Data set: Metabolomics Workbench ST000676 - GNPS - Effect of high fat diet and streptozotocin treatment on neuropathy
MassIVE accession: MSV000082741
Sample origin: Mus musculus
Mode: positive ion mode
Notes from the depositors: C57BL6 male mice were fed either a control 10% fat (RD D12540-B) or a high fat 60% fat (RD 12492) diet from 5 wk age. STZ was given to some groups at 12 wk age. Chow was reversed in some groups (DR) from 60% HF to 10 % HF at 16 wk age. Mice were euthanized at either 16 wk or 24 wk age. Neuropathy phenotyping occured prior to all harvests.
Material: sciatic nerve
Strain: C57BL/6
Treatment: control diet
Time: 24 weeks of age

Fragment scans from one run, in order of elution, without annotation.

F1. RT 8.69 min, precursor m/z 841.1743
184.0725:54 657.6317:37 660.6622:98 678.6757:54 778.6093:20 781.6265:91 815.6967:55 822.7127:56 837.6834:100 841.1710:44

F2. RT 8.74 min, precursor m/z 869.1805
184.0733:68 684.5978:18 685.6010:46 808.6016:19 809.5938:67 844.6791:97 845.6840:79 866.6636:100 867.6649:89 869.1762:73

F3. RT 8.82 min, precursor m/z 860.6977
184.0724:5 575.5019:2 589.4852:2 675.6268:36 680.6794:9 696.6835:2 697.6915:5 698.6913:18 825.7019:4 860.7031:100

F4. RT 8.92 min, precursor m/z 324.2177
149.0231:41 205.0874:21 279.1572:40 282.2364:4 307.2308:6 324.2167:100

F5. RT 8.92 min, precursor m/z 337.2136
59.0636:100 279.0896:10 337.2113:65

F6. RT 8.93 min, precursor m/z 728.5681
305.2842:2 310.3124:4 339.2908:34 390.2747:17 462.2992:2 587.5411:10 710.5380:2 710.5864:2 728.5573:100

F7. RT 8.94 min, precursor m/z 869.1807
184.0736:100 683.5829:15 685.6049:26 808.5932:20 809.5902:40 844.6842:33 845.6920:34 866.6567:43 867.6662:44 869.1745:55

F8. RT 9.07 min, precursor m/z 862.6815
184.0724:30 547.4672:20 549.4882:100 575.5024:26 589.4810:83 591.4957:96 677.6325:23 827.7112:41 844.6827:14 852.6414:16

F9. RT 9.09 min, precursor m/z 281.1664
122.0326:4 149.0231:65 150.0262:85 151.0286:100 206.0911:10 207.0902:20 281.1676:24

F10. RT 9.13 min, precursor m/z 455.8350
321.2095:100 407.3195:19 455.8307:49

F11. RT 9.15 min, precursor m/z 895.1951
146.9808:9 689.6364:26 711.6241:74 712.6289:18 835.6171:100 836.6194:36 891.8367:4 895.1895:48

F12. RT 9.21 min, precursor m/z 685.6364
383.3156:7 384.3191:8 411.3470:68 412.3503:100 551.5037:18 552.5066:91 580.5379:14

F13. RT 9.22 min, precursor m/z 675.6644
360.3526:23 640.6278:100 675.6658:11

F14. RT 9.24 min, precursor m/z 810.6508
184.0726:14 264.2669:23 523.4691:14 537.4447:17 565.4816:14 627.5454:11 630.6215:52 648.6254:9 751.5299:25 792.6681:100

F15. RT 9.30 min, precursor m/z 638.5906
268.2965:46 269.3011:64 270.3050:33 368.3882:25 400.3658:39 603.5368:23 620.6494:100 620.6765:60 621.2906:23 621.3109:55

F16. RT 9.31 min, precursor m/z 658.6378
360.3516:14 640.6273:100 658.6442:30

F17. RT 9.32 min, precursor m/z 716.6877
59.0629:19 339.2789:3 339.2939:5 378.2852:3 432.3236:2 575.5057:7 601.5191:20 699.4852:3 699.5272:3 716.6925:100

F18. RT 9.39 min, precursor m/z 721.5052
59.0634:3 184.0765:2 580.5355:2 605.5629:1 606.5533:29 623.5251:2 721.5075:100

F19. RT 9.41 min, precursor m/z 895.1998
146.9816:9 577.5117:5 689.6397:26 690.6450:5 711.6270:74 712.6285:20 835.6185:100 836.6230:36 859.7627:4 895.1918:55

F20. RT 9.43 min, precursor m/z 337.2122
59.0632:100 279.0968:11 337.2110:48

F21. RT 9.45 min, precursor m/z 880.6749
549.4901:6 551.5028:7 577.5170:15 581.4765:7 607.4927:37 609.5079:3 697.6074:3 821.6054:7 866.6663:3 880.6854:100

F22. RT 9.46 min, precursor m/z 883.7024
184.0724:9 711.6281:6 835.6194:9 872.7107:100

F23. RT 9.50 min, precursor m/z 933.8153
59.0633:2 184.0728:2 602.5215:3 634.5164:3 846.6906:7 874.7188:7 875.7191:40 933.8115:100

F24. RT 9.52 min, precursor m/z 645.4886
135.1135:1 154.0647:2 159.1149:2 189.1588:1 197.0806:17 265.2766:3 461.4336:2 627.4930:3 627.5836:8 645.4879:100

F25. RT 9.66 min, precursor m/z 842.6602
184.0721:25 543.4401:6 545.4593:21 547.4698:59 571.4709:100 573.4830:9 575.4938:12 599.5038:18 807.6848:8 825.6934:38

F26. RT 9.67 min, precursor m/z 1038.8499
401.2883:9 427.3042:8 577.5142:18 594.5787:26 602.5885:8 612.5911:67 620.5967:29 638.6070:23 640.6215:15 1020.8776:100

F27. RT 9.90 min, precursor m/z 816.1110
184.0727:100 549.4804:5 797.6840:5

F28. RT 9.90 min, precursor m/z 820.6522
521.4499:23 522.4590:23 523.4618:21 547.4706:49 548.4747:100 549.4767:96 574.4910:21 575.4953:31 577.5090:24 803.7032:20

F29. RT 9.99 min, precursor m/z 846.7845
547.4684:33 548.4747:48 549.4800:59 550.4905:36 551.4940:36 572.4755:33 573.4827:62 574.4905:87 575.4942:100 829.7198:56

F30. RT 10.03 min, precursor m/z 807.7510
522.4561:15 533.4557:36 534.4591:68 535.4716:22 536.4745:45 548.4768:25 550.4887:16 551.5034:46 552.5067:100 562.4880:23

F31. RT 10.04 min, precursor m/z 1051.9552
606.6174:11 607.6187:18 624.6262:40 625.6304:54 632.6259:7 633.6335:13 651.6448:9 653.6592:10 773.6634:15 1033.9167:100

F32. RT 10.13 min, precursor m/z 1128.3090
221.0850:2 281.0498:4 355.0705:9 429.0886:9 503.0999:2 632.6323:3 1108.9572:2 1109.9550:23 1110.9568:5 1128.3185:100

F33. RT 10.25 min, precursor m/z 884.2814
563.5026:16 575.5004:10 579.8214:17 580.8292:20 581.8364:7 599.4985:8 611.8757:12 612.8842:9 867.7456:6 884.2794:100

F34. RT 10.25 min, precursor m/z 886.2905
184.0723:12 564.5038:4 580.8284:5 581.8339:45 582.8394:3 587.5003:4 589.5227:4 601.5172:3 613.8890:21 886.2938:100

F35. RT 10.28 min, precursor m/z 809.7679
524.4805:17 535.4730:45 536.4760:100 537.4879:23 538.4908:47 549.4874:29 550.4915:60 552.5062:23 563.5001:15 564.5065:34

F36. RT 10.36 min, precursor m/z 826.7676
526.4788:3 550.4899:10 551.4936:26 552.4984:37 553.5026:30 554.5107:12 555.5117:10 580.5278:4 581.5279:3 826.7663:100

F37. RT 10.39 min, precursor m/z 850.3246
549.4865:39 550.4897:70 551.4958:30 552.5052:27 575.5017:58 576.5050:100 577.5116:55 578.5199:72 579.5243:21 604.5381:8

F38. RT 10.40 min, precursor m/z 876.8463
575.5023:59 576.5059:100 577.5087:97 578.5212:46 579.5240:43 602.5226:50 603.5277:64 604.5370:70 605.5404:72 859.7665:38

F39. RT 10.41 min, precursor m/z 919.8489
88.1131:25 613.8920:50 614.8959:100 615.8978:34 919.8500:82

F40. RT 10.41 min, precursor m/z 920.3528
88.1125:2 613.8905:20 614.8937:48 615.8969:54 616.8983:2 920.3564:100

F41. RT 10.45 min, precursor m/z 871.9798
184.0724:100 185.0767:7 575.4935:4 686.6113:5 687.6301:8

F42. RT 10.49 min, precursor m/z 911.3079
606.8474:14 607.8536:16 608.8591:17 609.8649:14 610.8674:11 611.8734:9 612.8829:4 613.8882:2 905.7523:2 911.3082:100

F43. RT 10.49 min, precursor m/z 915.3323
609.8669:5 610.8726:42 611.8799:45 612.8855:28 613.8906:12 915.3319:100

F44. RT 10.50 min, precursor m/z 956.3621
59.0630:3 184.0756:2 603.5350:2 625.4965:1 625.5203:2 626.5135:1 673.5046:3 674.5342:2 953.7202:2 956.3532:100

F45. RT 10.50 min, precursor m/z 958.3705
59.0636:4 88.1120:1 610.8628:1 856.7410:1 900.7515:2 958.3719:100

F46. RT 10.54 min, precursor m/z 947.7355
88.1126:32 89.1157:3 577.5208:3 578.5214:3 881.7550:3 947.7449:100

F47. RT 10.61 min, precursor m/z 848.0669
184.0704:20 548.4824:32 549.4888:54 550.4841:20 551.5101:22 574.4940:36 575.5019:100 576.5038:81 577.5235:41 830.7185:26

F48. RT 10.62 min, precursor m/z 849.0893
549.4854:59 551.5004:18 575.5009:100 576.5089:5 577.5184:62 603.5320:5

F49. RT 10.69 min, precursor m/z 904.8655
577.5117:9 602.5222:26 603.5295:60 604.5359:94 605.5396:100 606.5522:25 607.5555:26 630.5532:10 631.5566:13 887.7977:23

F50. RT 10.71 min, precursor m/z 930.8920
602.5197:44 603.5247:53 604.5355:30 605.5369:32 629.5465:29 630.5507:77 631.5555:100 632.5674:37 633.5698:45 913.8096:48

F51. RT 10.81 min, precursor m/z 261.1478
98.9731:50 98.9850:38 159.0040:100 159.0312:40 160.0309:32 160.0419:16 201.0220:9 220.0580:38 233.1249:39 243.1157:10

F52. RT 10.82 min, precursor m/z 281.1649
149.0234:56 150.0267:86 151.0281:100 206.0925:7 207.0906:20 281.1663:28

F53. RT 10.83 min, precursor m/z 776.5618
184.0708:3 294.3112:2 385.2763:28 392.2931:14 448.3197:2 591.5387:3 635.5458:2 661.5842:2 661.6106:7 776.5675:100

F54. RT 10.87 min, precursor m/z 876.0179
184.0717:12 575.4962:53 576.5054:100 577.5148:23 578.5192:31 601.5187:17 602.5235:41 603.5308:24 604.5332:38 690.6447:76

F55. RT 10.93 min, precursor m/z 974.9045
88.1123:6 580.5300:4 603.5284:4 872.7484:7 872.7818:11 873.7741:77 889.7571:5 956.9379:4 957.9800:3 974.8983:100

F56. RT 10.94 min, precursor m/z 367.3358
88.1131:100 89.1162:36 367.3406:17

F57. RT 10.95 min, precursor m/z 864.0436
563.5363:55 564.5414:100 577.5174:8 578.5203:17 589.5538:28 590.5555:72 592.5752:9 604.5396:8 846.7997:26

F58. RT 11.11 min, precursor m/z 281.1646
149.0231:51 150.0267:78 151.0284:100 206.0894:7 207.0914:18 281.1648:26

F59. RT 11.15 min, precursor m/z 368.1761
88.1132:100 89.1161:42 90.1193:10 199.9627:6

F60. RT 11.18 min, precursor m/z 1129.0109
573.4837:6 575.5049:12 577.5216:8 601.5172:5 603.5306:4 829.7299:7 855.7458:21 857.7600:5 1111.9718:5 1129.0114:100
